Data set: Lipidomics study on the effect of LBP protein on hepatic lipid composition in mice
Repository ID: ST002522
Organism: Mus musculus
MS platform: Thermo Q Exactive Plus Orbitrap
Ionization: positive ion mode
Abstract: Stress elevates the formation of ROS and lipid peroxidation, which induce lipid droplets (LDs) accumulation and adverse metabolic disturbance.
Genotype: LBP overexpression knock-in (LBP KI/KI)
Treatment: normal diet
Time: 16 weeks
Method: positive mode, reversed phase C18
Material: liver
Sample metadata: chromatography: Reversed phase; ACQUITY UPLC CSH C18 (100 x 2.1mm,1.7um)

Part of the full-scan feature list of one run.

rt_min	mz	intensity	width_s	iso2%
19.20	1722.5685	1.0e5	58	-
19.20	1748.5883	9.1e4	19	-
19.20	840.7968	9.1e4	38	-
19.22	640.5547	1.0e5	41	-
19.24	225.2103	2.4e5	143	-
19.24	285.2436	2.4e5	178	-
19.24	275.1191	2.2e5	163	-
19.24	1718.5456	1.2e5	151	-
19.24	360.2761	1.1e5	14	-
19.24	640.5904	9.3e4	20	-
19.27	229.1095	2.2e5	167	-
19.29	915.7186	1.7e5	149	-
19.29	327.2907	1.2e5	168	-
19.31	221.1183	1.2e5	93	-
19.31	439.3824	1.2e5	125	-
19.31	280.0729	9.5e4	44	-
19.31	354.2738	8.8e4	19	-
19.34	978.9454	1.2e5	102	-
19.34	257.2679	1.1e5	92	-
19.36	294.1499	2.0e5	144	-
19.38	380.3388	9.6e4	11	-
19.38	257.2122	9.3e4	31	-
19.38	880.9372	9.0e4	19	-
19.38	265.1446	9.0e4	62	-
19.40	303.1306	2.1e5	137	-
19.40	301.5462	1.8e5	12	-
19.40	547.4063	9.4e4	18	-
19.42	317.1462	5.1e5	151	-
19.42	920.8693	4.6e5	136	-
19.42	239.2260	4.0e5	151	-
19.42	469.4071	2.8e5	137	-
19.42	478.3914	1.9e5	101	-
19.42	1666.5056	9.3e4	31	-
19.42	247.1703	9.2e4	41	-
19.42	408.3702	8.6e4	38	-
19.45	483.4108	1.1e5	106	-
19.45	766.5846	9.7e4	74	-
19.45	688.5949	9.7e4	49	-
19.47	956.8541	1.1e5	104	-
19.47	367.2489	9.9e4	35	-
19.47	277.1812	9.1e4	30	-
19.49	822.7586	3.7e5	158	-
19.49	380.2156	3.1e5	156	-
19.49	219.2118	1.3e5	165	-
19.49	214.2539	1.2e5	102	-
19.49	925.8939	1.1e5	54	-
19.49	527.4373	1.1e5	86	-
19.49	946.8837	1.1e5	11	-
19.49	981.2840	1.0e5	38	-
19.49	887.6891	9.7e4	53	-
19.49	503.4158	9.3e4	42	-
19.49	702.5402	9.0e4	24	-
19.52	369.3533	9.7e4	8	-
19.52	323.1865	9.2e4	16	-
19.52	283.1552	8.6e4	38	-
19.54	294.1249	8.9e4	49	-
19.56	300.2629	1.1e5	139	-
19.56	584.4763	1.1e5	151	-
19.58	831.7362	5.0e5	157	-
19.58	301.5503	1.0e5	11	-
19.58	432.3340	9.7e4	53	-
19.60	865.8037	3.3e5	140	-
19.60	891.8176	1.3e5	77	-
19.60	287.2422	9.5e4	23	-
19.60	371.3174	9.3e4	67	-
19.60	233.1548	9.0e4	31	-
19.63	392.2894	2.8e5	165	-
19.63	371.2807	1.7e5	161	-
19.63	469.3548	1.1e5	70	-
19.63	272.2596	9.0e4	42	-
19.63	227.2074	8.9e4	39	-
19.65	281.1396	8.7e4	10	-
19.65	523.4750	8.6e4	58	-
19.68	230.1028	9.3e4	19	-
19.68	1035.6873	8.8e4	8	-
19.70	311.1276	3.3e5	155	-
19.70	854.7353	1.0e5	7	-
19.70	251.2381	1.0e5	71	-
19.70	846.7580	9.3e4	35	-
19.72	257.2122	9.1e4	49	-
19.72	903.7703	8.6e4	12	-
19.74	1722.5710	8.8e4	15	-
19.76	254.2490	9.8e4	22	-
19.79	255.2330	4.1e5	171	-
19.79	600.4720	1.3e5	117	-
19.79	942.7383	1.2e5	149	-
19.81	265.2538	1.6e5	164	-
19.81	385.3490	1.0e5	12	-
19.83	285.1552	1.4e5	90	-
19.83	269.1391	9.7e4	25	-
19.83	257.2680	9.1e4	41	-
19.86	765.5813	3.9e5	162	-
19.86	237.0841	2.7e5	125	-
19.86	302.3067	1.2e5	78	-
19.86	939.9098	1.1e5	18	-
19.86	852.7274	9.7e4	16	-
19.86	977.9351	9.3e4	12	-
19.86	873.7798	8.9e4	18	-
19.88	263.2381	4.6e5	189	-
19.88	205.0870	1.1e5	78	-
19.88	615.5784	1.0e5	27	-
19.88	230.2489	1.0e5	64	-
19.88	201.1131	9.6e4	30	-
19.90	314.2787	3.7e5	172	-
19.92	245.1759	1.2e5	34	-
19.92	340.2947	1.1e5	171	-
19.92	1691.5193	9.6e4	53	-
19.92	810.7578	9.6e4	26	-
19.92	688.5947	9.1e4	15	-
19.92	315.2545	9.0e4	65	-
19.95	279.1603	5.4e5	185	-
19.95	301.5494	1.3e5	9	-
19.95	344.2444	9.2e4	10	-
19.97	342.1929	1.2e5	106	-
19.97	261.1325	9.5e4	16	-
19.97	640.5549	9.5e4	48	-
19.97	290.2703	8.8e4	123	-
19.97	489.4004	8.7e4	55	-
19.99	366.1999	2.2e5	100	-
19.99	283.1765	1.1e5	38	-
19.99	941.7347	1.0e5	14	-
19.99	230.1027	9.0e4	33	-
20.01	228.1061	1.4e6	144	-
20.01	241.2232	1.2e5	149	-
20.01	273.2071	1.1e5	29	-
20.01	243.1966	9.1e4	86	-
20.04	750.5625	4.3e5	164	-
20.04	960.8989	1.0e5	22	-
20.04	932.8672	1.0e5	21	-
20.04	205.1233	8.9e4	33	-
20.06	287.2422	1.1e5	14	-
20.06	976.9318	9.7e4	33	-
20.06	447.3498	9.0e4	34	-
20.08	512.4181	2.1e5	164	-
20.08	943.7466	1.6e5	149	-
20.13	301.5402	1.1e5	11	-
20.13	415.2135	1.1e5	24	-
20.13	916.7215	1.1e5	148	-
20.15	252.2334	1.0e5	42	-
20.17	413.2682	2.1e5	165	-
20.17	891.8174	1.2e5	37	-
20.17	584.5279	1.1e5	152	-
20.17	385.3384	1.0e5	40	-
20.17	992.9619	9.5e4	18	-
20.20	262.0515	3.3e5	126	-
20.20	702.5403	9.0e4	17	-
20.22	482.4075	3.2e5	164	-
20.22	393.1020	1.8e5	89	-
20.22	420.9906	1.3e5	17	-
20.22	207.1754	8.7e4	75	-
20.24	764.5780	6.5e5	164	-
20.24	893.8344	4.7e5	153	-
20.24	344.2294	1.5e5	166	-
20.27	210.1347	1.7e5	187	-
20.27	925.7488	1.2e5	72	-
20.29	243.0205	2.7e5	161	-
20.31	277.9115	4.2e5	28	-
20.31	388.2560	1.7e5	87	-
20.31	919.8491	1.7e5	90	-
20.31	306.9744	9.2e4	10	-
20.34	476.3090	2.2e5	17	-
20.34	520.3355	1.9e5	23	-
20.34	564.3622	1.9e5	22	-
20.34	228.2699	1.5e5	39	-
20.34	232.0625	1.2e5	41	-
20.34	485.3618	1.2e5	15	-
20.36	871.7208	2.4e5	26	-
20.36	210.0807	1.5e5	64	-
20.36	335.8701	1.1e5	26	-
20.38	365.1072	1.3e6	25	-
20.38	873.7356	1.0e6	22	24
20.38	295.9580	6.3e5	27	-
20.38	901.7662	6.2e5	15	25
20.38	310.0100	2.5e5	39	-
20.41	345.8992	6.4e5	32	-
20.41	216.9240	4.4e5	24	-
20.41	899.7516	4.1e5	18	-
20.41	652.4160	9.4e4	31	-
20.43	845.7045	4.7e5	21	23
20.43	433.0952	1.5e5	18	-
20.45	308.8599	1.8e5	22	-
20.45	431.9340	1.6e5	20	-
20.45	312.8901	1.5e5	14	-
20.45	608.3893	1.4e5	21	-
20.45	448.8661	1.0e5	20	-
20.45	314.8866	8.7e4	14	-
20.48	413.8872	3.7e5	32	-
20.48	363.9456	2.5e5	20	-
20.48	352.8993	2.2e5	26	-
20.48	218.9210	1.6e5	22	-
20.48	445.9859	1.2e5	15	-
20.50	422.8843	1.2e5	24	-
20.50	303.8992	9.7e4	31	-
20.52	420.8873	3.5e5	24	-
20.52	481.8753	3.0e5	26	-
20.52	447.9073	9.7e4	24	-
20.52	512.8233	9.2e4	20	-
20.55	549.8632	2.5e5	26	-
20.57	488.8755	2.8e5	22	-
20.57	392.9958	1.1e5	33	-
